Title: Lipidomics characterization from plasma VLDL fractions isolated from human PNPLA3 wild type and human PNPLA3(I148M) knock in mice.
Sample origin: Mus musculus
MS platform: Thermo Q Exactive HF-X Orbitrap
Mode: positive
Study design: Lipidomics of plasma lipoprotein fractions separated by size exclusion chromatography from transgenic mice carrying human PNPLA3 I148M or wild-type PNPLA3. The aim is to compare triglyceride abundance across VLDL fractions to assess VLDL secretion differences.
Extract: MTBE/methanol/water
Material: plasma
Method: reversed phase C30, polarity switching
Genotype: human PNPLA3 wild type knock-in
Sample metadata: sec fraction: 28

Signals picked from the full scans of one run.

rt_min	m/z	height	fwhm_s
12.30	844.5267	1.1e6	15
12.30	410.3478	8.8e5	21
12.30	842.0603	6.8e5	6
12.32	658.5973	5.3e5	16
12.32	600.4685	4.3e5	20
12.32	684.6121	3.6e5	13
12.32	231.1452	2.9e5	15
12.33	208.3925	8.8e5	11
12.33	758.5668	6.4e5	4
12.33	753.7206	4.7e5	13
12.33	964.5266	4.2e5	4
12.33	686.5936	3.8e5	11
12.35	208.3984	6.7e5	11
12.35	226.1801	5.7e5	18
12.35	860.7634	5.0e5	4
12.35	522.5082	4.1e5	11
12.36	745.6945	8.5e5	15
12.36	699.6043	7.5e5	18
12.36	337.1044	6.2e5	13
12.36	253.1657	6.1e5	12
12.36	873.5480	5.0e5	5
12.36	253.1272	4.6e5	10
12.36	709.6913	3.4e5	12
12.36	246.1278	2.9e5	15
12.36	283.1755	2.5e5	10
12.36	277.2386	2.1e5	11
12.38	667.6622	1.1e6	15
12.38	730.6641	9.6e5	12
12.38	283.0802	6.4e5	11
12.38	244.1908	4.9e5	18
12.38	540.4474	4.5e5	16
12.38	331.1721	3.3e5	13
12.38	244.1403	2.8e5	6
12.38	241.2021	2.8e5	9
12.39	265.0906	7.8e5	11
12.39	229.1296	7.2e5	18
12.39	339.1388	6.8e5	11
12.39	422.3418	6.6e5	18
12.39	274.2738	6.3e5	15
12.39	281.1219	6.0e5	7
12.39	679.5752	6.0e5	7
12.39	225.1344	5.7e5	15
12.39	380.3369	5.1e5	16
12.39	282.1172	5.1e5	9
12.39	223.1553	5.0e5	13
12.39	227.1502	4.0e5	10
12.39	281.1356	3.9e5	18
12.39	223.1176	3.8e5	9
12.39	230.1241	3.3e5	10
12.39	315.1774	3.1e5	10
12.39	736.6361	3.0e5	7
12.39	365.1546	3.0e5	10
12.39	276.1193	2.6e5	5
12.39	367.1702	2.5e5	8
12.39	717.6130	2.4e5	7
12.41	343.1726	9.9e5	11
12.41	792.5533	9.2e5	7
12.41	445.3677	8.6e5	17
12.41	251.1114	8.5e5	11
12.41	353.1544	8.1e5	8
12.41	613.5193	7.4e5	7
12.41	279.1063	7.3e5	9
12.41	209.1013	5.9e5	7
12.41	213.1346	5.8e5	14
12.41	360.3236	5.5e5	8
12.41	452.3946	5.1e5	13
12.41	215.1502	4.9e5	13
12.41	208.1193	4.9e5	13
12.41	273.1669	4.5e5	9
12.41	323.1456	4.3e5	7
12.41	436.3577	4.3e5	13
12.41	331.1124	4.3e5	10
12.41	299.1824	4.2e5	11
12.41	268.1022	3.9e5	9
12.41	474.3905	3.6e5	11
12.41	299.1097	3.6e5	7
12.41	205.1294	3.3e5	10
12.41	556.5305	3.2e5	8
12.41	215.1256	3.1e5	7
12.41	325.1608	2.7e5	6
12.41	551.2411	2.3e5	6
12.42	830.6258	1.2e6	7
12.42	202.1298	8.9e5	12
12.42	429.3727	7.9e5	20
12.42	269.0645	6.0e5	11
12.42	614.5225	5.7e5	5
12.42	237.0960	5.7e5	12
12.42	778.5781	5.7e5	11
12.42	204.0979	4.9e5	10
12.42	386.3782	4.8e5	11
12.42	365.1357	4.6e5	10
12.42	237.1709	4.6e5	10
12.42	735.5157	4.3e5	5
12.42	493.4731	4.3e5	15
12.42	406.3294	3.6e5	6
12.42	236.1869	3.6e5	7
12.42	288.2532	3.6e5	10
12.42	255.1564	3.5e5	11
12.42	281.1970	3.4e5	9
12.42	700.6055	3.4e5	8
12.42	241.0695	3.2e5	3
12.42	221.1398	2.9e5	6
12.42	240.1079	2.6e5	7
12.42	227.1756	2.6e5	6
12.42	270.2428	2.6e5	4
12.42	277.1281	2.6e5	5
12.42	243.1564	2.2e5	9
12.42	213.0982	2.1e5	5
12.44	657.5929	9.6e5	18
12.44	303.1176	7.2e5	11
12.44	743.6770	6.5e5	12
12.44	796.5842	6.1e5	11
12.44	741.5560	5.3e5	6
12.44	279.2178	4.5e5	11
12.44	721.5862	4.0e5	6
12.44	395.3512	3.7e5	11
12.44	780.5154	3.6e5	6
12.44	376.3188	3.5e5	8
12.44	246.1013	3.5e5	9
12.44	392.3133	3.1e5	10
12.44	319.1727	3.1e5	8
12.44	763.5357	2.9e5	6
12.44	266.1473	2.8e5	5
12.44	341.1929	2.8e5	5
12.44	285.1309	2.8e5	6
12.44	310.2350	2.7e5	7
12.44	725.6886	2.7e5	7
12.44	226.1913	2.6e5	5
12.45	739.6009	1.2e6	8
12.45	261.1098	9.1e5	11
12.45	408.3085	8.5e5	11
12.45	521.5043	8.3e5	14
12.45	239.1496	8.2e5	16
12.45	327.2505	7.1e5	11
12.45	290.2687	6.6e5	14
12.45	239.1866	6.3e5	12
12.45	770.6916	5.4e5	12
12.45	610.1851	5.0e5	12
12.45	211.1917	4.9e5	11
12.45	761.6904	4.8e5	13
12.45	795.5712	4.7e5	7
12.45	206.1034	4.4e5	11
12.45	234.0972	4.1e5	14
12.45	377.3262	4.1e5	12
12.45	689.6438	4.0e5	6
12.45	681.5794	3.6e5	5
12.45	209.1396	3.5e5	10
12.45	355.2818	3.5e5	3
12.45	818.6066	3.5e5	5
12.45	209.1537	3.4e5	8
12.45	215.1139	3.3e5	5
12.45	802.5957	3.3e5	3
12.45	615.4868	3.0e5	5
12.45	350.2662	2.9e5	5
12.45	384.3471	2.7e5	10
12.45	225.0654	2.5e5	6
12.45	205.1448	2.4e5	3
12.45	223.1918	2.4e5	4
12.47	305.2685	8.9e5	21
12.47	859.7609	7.1e5	14
12.47	704.6331	7.1e5	9
12.47	734.5139	7.0e5	7
12.47	217.1047	6.8e5	7
12.47	350.3263	6.1e5	19
12.47	279.2542	5.0e5	11
12.47	683.6563	4.8e5	16
12.47	661.5283	4.3e5	7
12.47	769.6920	3.9e5	3
12.47	282.2791	3.7e5	21
12.47	303.1796	3.2e5	5
12.47	229.1993	3.2e5	7
12.47	360.1801	3.2e5	3
12.47	230.2478	3.0e5	9
12.47	339.1773	2.7e5	11
12.47	688.5212	2.5e5	6
12.47	213.1963	2.4e5	5
12.47	917.5966	1.9e5	4
12.48	223.0699	4.6e5	11
12.48	512.4159	4.4e5	29
12.48	778.5377	3.5e5	5
12.48	336.3105	3.1e5	7
12.48	323.2985	2.3e5	6
12.48	208.0396	2.0e5	5
12.49	748.5286	5.3e5	5
12.51	623.5036	5.8e5	5
12.53	556.4420	4.5e5	11
12.55	826.6054	7.1e5	18
12.57	805.0525	1.1e6	11
12.57	430.3788	4.5e5	19
12.58	783.7296	5.7e5	7
12.60	1184.3421	1.2e6	8
12.60	804.5075	5.6e5	6
12.60	776.0382	4.2e5	8
12.61	1195.3300	6.4e5	6
12.61	789.1862	4.2e5	11
12.63	872.5390	6.6e5	15
12.63	866.5216	6.3e5	10
12.63	766.5731	5.5e5	13
12.63	783.4159	5.4e5	7
12.64	410.7618	1.1e6	13
